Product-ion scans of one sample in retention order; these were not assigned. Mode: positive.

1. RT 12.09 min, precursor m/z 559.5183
90.9766  1%; 91.9258  1%; 95.0856  1%;
129.9878  1%; 135.0028  1%; 158.9643  1%;
198.9939  1%; 278.2086  11%; 279.2120  2%;
298.9708  1%; 329.9020  1%; 357.1498  1%;
378.2866  1%; 385.1786  3%; 431.3141  1%;
432.3138  1%; 462.1791  1%; 559.5174  100%

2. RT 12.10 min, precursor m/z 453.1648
90.9762  6%; 371.1632  21%; 372.1659  4%;
385.1785  100%; 386.1820  32%; 413.2086  7%;
413.2682  8%

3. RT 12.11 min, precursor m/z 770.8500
90.9767  34%; 158.9643  47%; 226.9518  100%;
227.9554  5%; 294.9364  5%; 362.9262  21%;
430.9138  11%

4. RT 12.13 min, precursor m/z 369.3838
80.9480  5%; 90.9768  9%; 107.9669  6%;
324.3260  100%; 325.3292  31%; 369.3836  61%

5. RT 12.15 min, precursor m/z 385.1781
76.0611  2%; 90.9765  4%; 91.9267  3%;
107.9669  4%; 181.9493  5%; 233.0247  3%;
299.8458  3%; 324.3272  21%; 325.3284  3%;
385.1788  100%

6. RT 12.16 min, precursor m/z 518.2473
87.0442  8%; 368.3521  13%; 376.3184  100%;
377.3223  35%; 390.3341  64%; 391.3377  19%

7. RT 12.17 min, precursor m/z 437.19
80.9478  13%; 87.9769  4%; 89.0595  9%;
90.9766  11%; 104.0079  3%; 105.0036  2%;
107.9665  10%; 133.0855  3%; 147.0135  3%;
158.9641  3%; 216.9223  11%; 226.9519  3%;
233.0260  4%; 239.1487  3%; 375.8096  2%;
437.1918  100%

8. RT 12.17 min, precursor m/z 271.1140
90.9767  4%; 100.0756  3%; 124.0865  3%;
135.0027  63%; 148.0865  10%; 162.9972  14%;
184.1038  3%; 184.8889  4%; 225.1102  3%;
230.1399  58%; 231.1246  19%; 254.2471  14%;
271.1148  100%

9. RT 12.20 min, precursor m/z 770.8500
90.9767  35%; 158.9641  48%; 226.9516  100%;
227.9554  4%; 294.9376  4%; 362.9263  22%;
430.9124  11%

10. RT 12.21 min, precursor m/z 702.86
90.9767  39%; 158.9642  49%; 226.9517  100%;
294.9385  5%; 362.9266  22%; 430.9150  5%

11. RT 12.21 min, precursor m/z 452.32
80.9479  20%; 90.9768  19%; 162.9980  4%;
181.9495  5%; 371.1628  55%; 385.1785  100%;
452.3157  56%

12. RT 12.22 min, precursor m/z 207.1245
83.0605  19%; 84.0444  6%; 124.0870  28%;
148.0870  26%; 149.0710  8%; 150.0659  8%;
165.1136  100%; 166.0976  35%; 166.1182  12%;
167.0799  6%; 190.0972  10%; 207.1244  32%

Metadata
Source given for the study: environmental samples
Mass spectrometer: Q Exactive
Preparation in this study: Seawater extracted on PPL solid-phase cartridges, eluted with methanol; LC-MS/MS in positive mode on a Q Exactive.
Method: positive mode
Material: seawater dissolved organic matter
Extract: PPL solid-phase extraction
Project: Marine DOM Hawaii K-Bay Survey
Accession: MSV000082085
